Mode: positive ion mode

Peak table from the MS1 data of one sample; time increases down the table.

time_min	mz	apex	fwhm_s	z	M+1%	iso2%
0.95	321.063	1.3e1	5	-	-	-
0.96	775.134	3.0e1	5	-	-	-
0.96	332.134	3.0e1	3	-	-	-
0.96	175.110	1.8e1	4	-	-	-
0.96	1201.239	6.4e1	5	-	-	-
0.96	799.125	6.0e1	4	-	-	-
0.96	837.146	3.7e1	6	-	-	-
0.97	897.086	5.0e1	3	-	-	-
0.97	519.001	4.8e1	7	-	-	-
0.97	499.115	3.4e1	8	-	-	-
0.97	843.137	2.9e1	6	-	-	-
0.97	157.014	1.9e1	5	-	-	-
0.98	229.154	5.2e1	3	-	-	-
0.99	174.892	3.9e1	3	-	-	-
1.00	247.042	5.7e1	7	-	-	-
1.00	384.079	5.1e1	5	-	-	-
1.00	212.841	3.3e1	6	-	-	-
1.00	912.041	2.3e1	3	-	-	-
1.00	738.941	1.2e1	3	-	-	-
1.01	652.921	2.3e1	3	-	-	-
1.01	509.026	3.1e1	4	-	-	-
1.02	501.030	3.7e1	3	-	-	-
1.02	222.940	1.8e1	6	-	-	-
1.02	113.963	1.6e1	4	-	-	-
1.02	695.037	1.5e1	3	-	-	-
1.03	325.119	1.8e1	4	-	-	-
1.03	141.956	1.3e1	6	-	-	-
1.04	277.962	2.5e1	2	-	-	-
1.04	314.971	2.3e1	4	-	-	-
1.04	837.108	1.4e1	5	-	-	-
1.06	495.013	3.5e1	4	-	-	-
1.07	115.036	2.2e1	3	-	-	-
1.07	212.846	1.9e1	5	-	-	-
1.11	280.951	3.1e1	3	-	-	-
1.11	169.011	2.9e1	3	-	-	-
1.11	143.035	1.9e1	7	-	-	-
1.12	113.962	2.2e1	8	-	-	-
1.12	141.956	2.0e1	4	-	-	-
1.12	128.951	1.5e1	7	-	-	-
1.13	210.943	2.1e1	5	-	-	-
1.13	227.015	1.9e1	6	-	-	-
1.13	244.989	1.7e1	4	-	-	-
1.14	613.160	2.0e1	6	-	-	-
1.14	348.074	1.2e1	5	-	-	-
1.15	189.039	1.6e1	6	-	-	-
1.15	104.070	1.3e1	6	-	-	-
1.15	102.058	1.2e1	5	-	-	-
1.16	307.073	1.7e1	7	-	-	-
1.17	264.024	1.6e1	5	-	-	-
1.18	130.966	1.6e1	8	-	-	-
1.18	143.030	2.0e1	4	-	-	-
1.18	184.076	1.1e1	5	-	-	-
1.19	362.999	3.4e1	5	-	-	-
1.19	147.077	2.0e1	4	-	-	-
1.20	114.971	1.3e1	5	-	-	-
1.21	275.992	2.9e1	4	-	-	-
1.24	141.961	2.9e1	7	-	-	-
1.24	158.963	2.6e1	10	-	-	-
1.25	114.071	1.2e1	6	-	-	-
1.26	127.040	2.1e1	3	-	-	-
1.26	495.018	2.0e1	5	-	-	-
1.26	223.066	1.3e1	4	-	-	-
1.29	152.057	3.5e1	5	-	-	-
1.29	113.968	2.3e1	4	-	-	-
1.29	138.058	1.3e1	6	-	-	-
1.29	460.199	2.4e1	3	-	-	-
1.31	136.064	4.6e1	4	-	-	-
1.31	101.020	1.9e1	3	-	-	-
1.32	161.093	5.1e1	4	-	-	-
1.32	219.101	4.6e1	2	-	-	-
1.32	485.107	3.5e1	3	-	-	-
1.32	115.041	2.7e1	18	-	-	-
1.32	130.087	2.5e1	3	-	-	-
1.32	279.033	2.0e1	4	-	-	-
1.33	128.954	1.7e1	8	-	-	-
1.34	124.041	3.1e1	3	-	-	-
1.34	247.046	2.2e1	4	-	-	-
1.34	114.972	1.5e1	6	-	-	-
1.34	259.962	1.4e1	5	-	-	-
1.34	163.095	1.3e1	5	-	-	-
1.36	185.008	7.0e1	8	-	-	-
1.36	189.038	2.7e1	10	-	-	-
1.38	141.954	3.0e1	2	-	-	-
1.40	128.951	2.3e1	14	-	-	-
1.40	127.038	2.1e1	9	-	-	-
1.40	111.011	1.5e1	3	-	-	-
1.40	134.039	1.4e1	4	-	-	-
1.41	348.063	3.6e1	6	-	-	-
1.41	261.059	1.5e1	4	-	-	-
1.43	382.074	2.0e1	3	-	-	-
1.43	123.054	1.3e1	8	-	-	-
1.44	104.054	2.5e1	5	-	-	-
1.44	152.058	1.4e1	4	-	-	-
1.45	141.014	1.6e1	4	-	-	-
1.47	158.966	3.0e1	6	-	-	-
1.47	130.969	1.9e1	7	-	-	-
1.48	143.032	3.3e1	9	-	-	-
1.48	141.964	2.7e1	4	-	-	-
1.49	115.038	1.3e1	5	-	-	-
1.50	222.062	4.9e1	8	-	-	-
1.50	227.018	3.5e1	6	-	-	-
1.50	244.986	1.6e1	6	-	-	-
1.51	449.968	5.2e1	4	-	-	-
1.51	449.975	4.5e1	5	-	-	-
1.51	125.023	3.6e1	7	-	-	-
1.51	141.018	2.9e1	6	-	-	-
1.51	462.982	2.1e1	4	-	-	-
1.51	348.070	2.0e1	7	-	-	-
1.51	175.027	1.9e1	9	-	-	-
1.52	113.024	4.2e1	8	-	-	-
1.53	201.955	3.1e1	4	-	-	-
1.53	307.083	3.0e1	10	-	-	-
1.53	409.026	1.8e1	5	-	-	-
1.53	589.070	1.3e1	5	-	-	-
1.55	111.008	5.4e1	8	-	-	-
1.55	157.014	5.3e1	7	-	-	-
1.56	157.010	5.3e1	5	-	-	-
1.56	440.981	2.8e1	7	-	-	-
1.56	148.058	2.4e1	8	-	-	-
1.56	230.993	5.5e1	5	-	-	-
1.56	263.952	3.9e1	7	-	-	-
1.57	263.955	3.8e1	5	-	-	-
1.57	215.015	3.6e1	7	-	-	-
1.58	147.031	2.9e1	5	-	-	-
1.60	229.152	3.8e1	8	-	-	-
1.60	114.967	1.3e1	4	-	-	-
1.61	277.037	2.9e1	4	-	-	-
1.61	104.106	2.4e1	7	-	-	-
1.61	115.039	1.2e1	6	-	-	-
1.62	130.049	3.1e1	12	-	-	-
1.62	158.961	4.1e1	10	-	-	-
1.67	381.075	1.6e1	2	-	-	-
1.68	338.097	2.1e1	5	-	-	-
1.68	256.127	1.6e1	6	-	-	-
1.68	117.934	1.6e1	3	-	-	-
1.69	141.958	4.9e1	15	-	-	-
1.71	130.052	3.9e1	6	-	-	-
1.76	130.966	3.0e1	13	-	-	-
1.78	147.042	2.3e1	5	-	-	-
1.78	124.048	6.2e1	5	-	-	-
1.79	121.065	4.3e1	7	-	-	-
1.79	698.073	1.3e1	3	-	-	-
1.79	348.543	1.2e1	3	-	-	-
1.80	538.123	5.5e1	2	-	-	-
1.80	568.132	2.0e1	4	-	-	-
1.80	697.090	2.0e1	4	-	-	-
1.80	556.137	1.6e1	4	-	-	-
1.80	152.059	1.4e1	4	-	-	-
1.81	257.568	1.5e1	6	-	-	-
1.82	130.968	2.7e1	8	-	-	-
1.82	331.071	1.4e1	4	-	-	-
1.82	143.957	1.3e1	7	-	-	-
1.84	205.036	3.0e1	5	-	-	-
1.84	113.033	7.3e1	4	-	-	-
1.87	304.162	1.2e1	4	-	-	-
1.88	183.084	6.9e1	4	-	-	-
1.88	298.568	4.9e1	4	2	27	-
1.88	189.956	3.0e1	3	-	-	-
1.88	409.094	2.3e1	5	-	-	-
1.88	290.981	2.0e1	4	-	-	-
1.89	241.155	5.5e1	10	-	-	-
1.89	275.563	4.9e1	4	-	-	-
1.89	486.109	2.4e1	5	-	-	-
1.89	199.944	1.2e1	3	-	-	-
1.89	289.982	6.1e1	4	-	-	-
1.89	152.054	4.1e1	5	-	-	-
1.89	219.134	2.9e1	4	-	-	-
1.89	217.953	2.7e1	4	-	-	-
1.92	229.154	4.7e1	5	-	-	-
1.92	113.965	3.4e1	17	-	-	-
1.94	169.014	4.4e1	5	-	-	-
1.95	186.955	1.7e1	4	-	-	-
1.96	133.106	4.4e1	3	-	-	-
1.97	121.064	1.7e1	4	-	-	-
2.00	145.933	1.4e1	3	-	-	-
2.01	229.154	6.0e1	4	-	-	-
2.01	130.969	3.5e1	4	-	-	-
2.01	702.136	1.8e1	3	-	-	-
2.05	133.106	6.8e1	3	-	-	-
2.11	246.145	2.6e1	3	-	-	-
2.11	261.140	2.0e1	3	-	-	-
2.12	241.155	3.4e1	7	-	-	-
2.13	251.111	1.6e1	3	-	-	-
2.15	128.951	4.1e1	16	-	-	-
2.16	186.957	2.1e1	11	-	-	-
2.16	123.044	1.8e1	3	-	-	-
2.16	268.106	1.7e1	5	-	-	-
2.18	261.146	4.5e1	4	-	-	-
2.21	317.186	1.2e1	4	-	-	-
2.22	186.961	2.2e1	3	-	-	-
2.22	189.127	1.3e1	4	-	-	-
2.22	114.076	1.2e1	8	-	-	-
2.25	111.014	1.3e1	7	-	-	-
2.26	306.035	2.4e1	2	-	-	-
2.26	151.094	1.6e1	3	-	-	-
2.27	296.126	2.7e1	3	-	-	-
2.27	115.965	1.4e1	4	-	-	-
2.27	113.967	4.9e1	4	-	-	-
2.27	335.132	3.5e1	3	-	-	-
2.27	114.975	1.5e1	5	-	-	-
2.27	206.102	1.4e1	3	-	-	-
2.29	141.959	4.8e1	27	-	-	-
2.30	140.043	1.4e1	3	-	-	-
2.31	128.954	3.9e1	4	-	-	-
2.32	111.018	1.8e1	10	-	-	-
2.33	307.081	1.3e1	6	-	-	-
2.35	115.964	1.4e1	6	-	-	-
2.35	112.966	1.2e1	8	-	-	-
2.36	374.106	3.6e1	3	-	-	-
2.36	139.043	1.9e1	3	-	-	-
2.37	114.971	2.1e1	11	-	-	-
2.38	179.049	1.8e1	9	-	-	-
2.38	217.157	3.6e1	3	-	-	-
2.39	166.081	1.3e1	5	-	-	-
2.42	130.967	4.8e1	28	-	-	-
2.43	328.203	1.5e1	3	-	-	-
2.46	186.958	2.4e1	4	-	-	-
2.46	112.959	1.7e1	6	-	-	-
2.46	138.054	1.4e1	3	-	-	-
2.49	141.962	4.1e1	6	-	-	-
2.51	279.101	1.4e1	4	-	-	-
2.52	219.968	3.3e1	3	-	-	-
2.52	247.963	2.5e1	4	-	-	-
2.52	189.955	2.1e1	3	-	-	-
2.55	131.050	6.1e1	3	-	-	-
2.55	322.219	2.7e1	4	-	-	-
2.55	103.056	3.7e1	3	-	-	-
2.58	137.059	4.1e1	3	-	-	-
2.58	745.369	1.4e1	4	-	-	-
2.59	145.931	2.0e1	6	-	-	-
2.60	128.953	4.8e1	21	-	-	-
2.60	311.121	3.1e1	2	-	-	-
2.60	434.156	4.6e1	6	-	-	-
2.60	111.979	1.3e1	5	-	-	-
2.61	130.968	5.0e1	12	-	-	-
2.65	169.051	2.6e1	2	-	-	-
2.65	117.933	1.2e1	6	-	-	-
2.66	155.028	3.3e1	4	-	-	-
2.66	261.043	4.4e1	3	-	-	-
2.66	382.174	3.1e1	3	-	-	-
2.67	171.068	2.2e1	2	-	-	-
2.67	114.971	1.8e1	4	-	-	-
2.68	158.003	1.7e1	5	-	-	-
2.70	202.102	2.6e1	3	-	-	-
2.71	242.098	4.1e1	2	-	-	-
2.71	308.095	6.3e1	4	-	-	-
2.72	111.018	2.2e1	20	-	-	-
2.73	173.128	2.1e1	4	-	-	-
2.73	132.103	1.2e1	2	-	-	-
2.74	141.960	4.6e1	20	-	-	-
2.74	186.959	2.7e1	6	-	-	-
2.75	279.141	2.6e1	4	1	27	-
2.77	171.028	1.6e1	3	-	-	-
2.78	130.965	4.4e1	8	-	-	-
2.79	113.965	5.3e1	52	-	-	-
2.79	159.028	3.8e1	6	-	-	-
2.79	516.228	1.8e1	3	-	-	-
2.79	112.959	1.1e1	7	-	-	-
2.80	158.084	2.1e1	4	-	-	-
2.80	114.970	1.3e1	6	-	-	-
2.86	259.043	7.4e1	4	-	-	-
2.87	186.956	2.5e1	5	-	-	-
2.88	145.931	1.5e1	5	-	-	-
2.89	288.192	1.5e1	3	-	-	-
2.92	111.019	2.1e1	14	-	-	-
2.93	182.983	1.3e1	4	-	-	-
2.93	335.107	3.2e1	5	-	-	-
2.93	342.210	3.1e1	2	-	-	-
2.94	135.104	3.6e1	3	-	-	-
2.94	114.970	1.3e1	5	-	-	-
2.98	113.965	6.0e1	17	-	-	-
2.98	141.959	4.8e1	15	-	-	-
3.04	298.096	7.4e1	4	-	-	-
3.08	206.044	2.1e1	4	-	-	-
3.09	231.169	5.8e1	3	-	-	-
3.10	229.157	4.8e1	8	-	-	-
3.11	757.183	1.7e1	4	-	-	-
3.12	130.969	4.9e1	18	-	-	-
3.12	116.073	1.4e1	4	-	-	-
3.13	158.000	1.5e1	11	-	-	-
3.14	348.183	1.3e1	4	-	-	-
3.15	700.154	4.5e1	4	-	-	-
3.15	111.020	2.9e1	18	-	-	-
3.15	115.965	1.2e1	5	-	-	-
3.18	141.961	3.7e1	8	-	-	-
3.19	130.068	1.3e1	4	-	-	-
3.20	206.103	5.8e1	3	-	-	-
3.20	192.062	2.3e1	3	-	-	-
3.23	406.135	5.6e1	3	-	-	-
3.23	111.982	1.3e1	9	-	-	-
3.24	207.058	1.9e1	3	-	-	-
3.24	166.090	1.5e1	4	-	-	-
3.24	154.991	1.4e1	7	-	-	-
3.25	141.959	4.0e1	7	-	-	-
3.26	157.999	1.8e1	5	-	-	-
3.34	186.954	2.7e1	8	-	-	-
3.35	757.210	3.5e1	3	-	-	-
3.35	115.963	1.2e1	8	-	-	-
3.36	145.929	1.4e1	12	-	-	-
3.38	599.155	3.6e1	5	-	-	-
3.39	130.965	5.0e1	4	-	-	-
3.42	128.950	5.3e1	12	-	-	-
3.47	787.227	4.8e1	3	-	-	-
3.47	112.960	1.2e1	4	-	-	-
3.48	693.075	3.7e1	3	-	-	-
3.48	186.959	2.8e1	8	-	-	-
3.48	115.964	1.3e1	5	-	-	-
3.48	111.019	2.4e1	16	-	-	-
3.52	259.110	2.1e1	8	-	-	-
3.53	128.954	5.0e1	7	-	-	-
3.53	114.970	1.9e1	7	-	-	-
3.56	117.092	6.5e1	3	-	-	-
3.56	702.202	5.3e1	2	-	-	-
3.56	112.958	1.4e1	5	-	-	-
3.57	127.076	5.4e1	3	-	-	-
3.57	457.109	3.2e1	4	-	-	-
3.57	233.984	3.1e1	4	-	-	-
3.58	130.967	6.0e1	36	-	-	-
3.59	245.192	2.8e1	3	-	-	-
3.61	608.106	5.8e1	3	-	-	-
3.61	1162.288	4.7e1	2	-	-	-
3.61	635.076	3.2e1	3	-	-	-
3.61	564.139	2.4e1	4	-	-	-
3.61	318.027	2.1e1	2	-	-	-
3.62	597.142	2.5e1	3	-	-	-
3.62	675.077	1.2e1	3	-	-	-
3.64	438.183	3.9e1	2	-	-	-
3.64	130.161	2.1e1	3	-	-	-
3.64	112.009	1.3e1	4	-	-	-
3.64	158.005	1.6e1	3	-	-	-
3.65	369.112	2.6e1	2	-	-	-
3.65	481.118	1.3e1	3	-	-	-
3.66	727.212	2.8e1	5	-	-	-
3.66	437.181	2.2e1	7	-	-	-
3.67	467.117	7.0e1	4	-	-	-
3.67	159.962	1.6e1	2	-	-	-
3.69	145.929	1.4e1	3	-	-	-
3.70	263.140	2.3e1	5	-	-	-
3.70	111.983	1.6e1	3	-	-	-
3.72	406.169	6.1e1	3	-	-	-
3.72	743.199	4.2e1	3	-	-	-
3.72	186.954	3.3e1	3	-	-	-
3.72	243.046	1.9e1	2	-	-	-
3.73	616.252	2.0e1	4	-	-	-
3.74	128.951	4.7e1	13	-	-	-
3.74	115.963	1.3e1	7	-	-	-
3.75	113.964	5.8e1	35	-	-	-
3.75	111.020	3.1e1	14	-	-	-
3.76	186.958	3.4e1	4	-	-	-
3.77	408.179	4.3e1	2	-	-	-
3.78	596.166	4.8e1	3	-	-	-
3.79	924.631	2.1e1	2	-	-	-
3.79	629.138	1.8e1	4	-	-	-
3.80	597.148	6.8e1	5	-	-	-
3.80	635.071	5.8e1	6	-	-	-
3.80	564.134	4.9e1	4	-	-	-
3.80	1183.279	4.7e1	4	-	-	-
3.80	1795.337	2.9e1	3	-	-	-
3.80	675.071	2.5e1	4	-	-	-
3.80	1218.197	1.5e1	3	-	-	-
3.81	634.055	7.4e1	4	-	-	-
3.81	607.599	6.7e1	3	1	62	-
3.81	614.149	6.6e1	4	-	-	-
3.81	598.137	2.4e1	4	-	-	-
3.81	620.110	1.5e1	4	-	-	-
3.81	680.066	6.4e1	6	-	-	-
3.81	318.034	2.7e1	5	-	-	-
3.81	683.071	2.0e1	6	-	-	-
3.81	637.078	1.3e1	6	-	-	-
3.81	1246.195	1.3e1	4	-	-	-
3.83	111.984	1.3e1	6	-	-	-
3.84	207.066	2.6e1	3	-	-	-
3.85	408.170	4.5e1	4	-	-	-
3.86	112.016	1.6e1	10	-	-	-
3.87	1146.300	3.5e1	3	-	-	-
3.87	422.158	2.9e1	3	-	-	-
3.88	440.117	3.2e1	3	-	-	-
3.88	1198.218	2.2e1	2	-	-	-
3.89	207.136	3.9e1	4	-	-	-
3.89	592.115	3.5e1	2	-	-	-
3.92	385.125	4.2e1	3	-	-	-
3.92	458.233	2.2e1	3	-	-	-
3.92	1222.319	5.5e1	3	-	-	-
3.93	1243.280	2.8e1	3	-	-	-
3.93	411.191	2.4e1	4	-	-	-
3.94	609.147	7.3e1	3	-	-	-
3.94	664.575	1.7e1	2	-	-	-
3.94	448.097	1.3e1	5	-	-	-
3.96	515.145	6.8e1	4	-	-	-
3.96	141.960	3.2e1	12	-	-	-
3.97	114.973	1.1e1	4	-	-	-
3.98	757.217	3.0e1	4	-	-	-
3.99	113.963	5.0e1	8	-	-	-
3.99	422.166	4.2e1	3	-	-	-
3.99	596.158	3.9e1	5	-	-	-
3.99	141.957	2.9e1	6	-	-	-
4.01	128.953	5.4e1	19	-	-	-
4.01	169.984	1.5e1	7	-	-	-
4.01	100.506	1.4e1	4	-	-	-
4.04	272.110	4.1e1	4	-	-	-
